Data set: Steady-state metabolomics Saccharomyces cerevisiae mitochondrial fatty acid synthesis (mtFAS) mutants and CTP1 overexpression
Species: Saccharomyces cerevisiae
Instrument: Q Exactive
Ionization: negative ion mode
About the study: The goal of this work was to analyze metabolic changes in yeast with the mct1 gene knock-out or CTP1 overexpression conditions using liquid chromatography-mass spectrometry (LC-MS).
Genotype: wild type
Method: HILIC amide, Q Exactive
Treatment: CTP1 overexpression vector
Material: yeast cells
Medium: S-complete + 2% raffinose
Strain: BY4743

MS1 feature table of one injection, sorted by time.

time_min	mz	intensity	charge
2.18	537.331	3.3e6	-
2.18	101.025	2.6e6	-
2.19	540.331	2.1e6	-
2.19	269.078	1.7e6	-
2.19	558.332	4.0e6	-
2.19	555.309	1.8e6	-
2.21	82.030	5.0e6	-
2.22	554.310	6.8e6	-
2.22	943.581	4.7e6	1
2.22	528.286	4.1e6	-
2.22	519.321	4.0e6	-
2.22	559.335	1.6e6	-
2.22	299.140	3.4e6	-
2.22	591.281	3.0e6	-
2.22	164.065	2.9e6	-
2.22	568.326	1.4e6	-
2.23	82.030	4.8e6	-
2.23	433.236	1.8e6	-
2.24	540.317	3.8e6	-
2.24	466.258	1.9e6	-
2.24	551.310	1.6e6	-
2.25	192.078	1.4e6	-
2.25	150.068	9.4e6	1
2.25	134.895	4.7e6	-
2.26	526.315	4.8e6	1
2.26	509.300	4.0e6	1
2.26	424.247	4.0e6	1
2.26	529.290	1.3e6	-
2.27	82.030	5.6e6	-
2.27	81.046	3.7e6	-
2.28	343.140	9.4e6	1
2.28	273.089	8.2e6	1
2.28	340.140	5.4e6	-
2.28	357.156	3.8e6	1
2.28	241.073	3.6e6	-
2.28	512.300	3.1e6	1
2.28	333.111	2.5e6	1
2.28	543.258	2.3e6	-
2.28	134.047	1.4e6	-
2.28	422.231	1.4e6	-
2.28	82.041	2.5e6	-
2.28	550.188	1.4e6	-
2.29	134.895	6.9e6	-
2.29	135.971	1.4e6	-
2.29	524.300	1.4e6	-
2.29	134.047	1.3e6	-
2.31	134.895	8.8e6	-
2.31	150.068	9.3e6	-
2.31	82.041	3.9e6	-
2.31	118.005	2.0e6	-
2.31	133.016	1.3e6	-
2.32	82.030	5.5e6	-
2.32	134.047	1.4e6	-
2.32	473.218	2.1e6	-
2.33	134.895	7.6e6	-
2.34	82.030	5.8e6	-
2.34	82.041	4.8e6	-
2.34	119.062	4.5e6	-
2.34	121.028	2.9e6	-
2.34	133.060	2.4e6	-
2.34	132.061	2.2e6	-
2.34	144.044	2.1e6	-
2.34	141.021	2.0e6	-
2.34	124.015	1.8e6	-
2.34	131.062	1.7e6	-
2.36	82.041	5.0e6	-
2.36	82.030	4.5e6	-
2.40	134.895	7.5e6	-
2.40	136.892	2.2e6	-
2.40	396.216	1.6e6	-
2.41	82.030	5.3e6	-
2.42	82.041	5.0e6	-
2.42	81.046	3.7e6	-
2.42	124.016	1.7e6	-
2.43	82.030	4.7e6	-
2.43	165.078	2.5e6	-
2.43	218.105	2.4e6	-
2.43	190.062	2.2e6	-
2.43	123.068	1.6e6	-
2.43	134.047	1.4e6	-
2.44	82.041	5.7e6	-
2.45	82.030	5.8e6	-
2.45	96.057	5.5e6	-
2.47	134.895	8.0e6	-
2.47	281.249	2.1e6	-
2.48	82.041	7.2e6	-
2.48	119.025	8.1e6	-
2.48	130.046	3.8e6	-
2.48	77.015	2.4e6	-
2.48	103.018	1.5e6	-
2.49	107.038	4.8e6	-
2.49	119.045	2.3e6	-
2.49	92.014	1.4e6	-
2.49	237.090	8.8e6	1
2.49	161.084	7.8e6	-
2.49	212.094	7.8e6	-
2.49	188.094	6.1e6	-
2.49	200.058	5.6e6	-
2.49	266.116	5.6e6	-
2.49	251.105	5.1e6	-
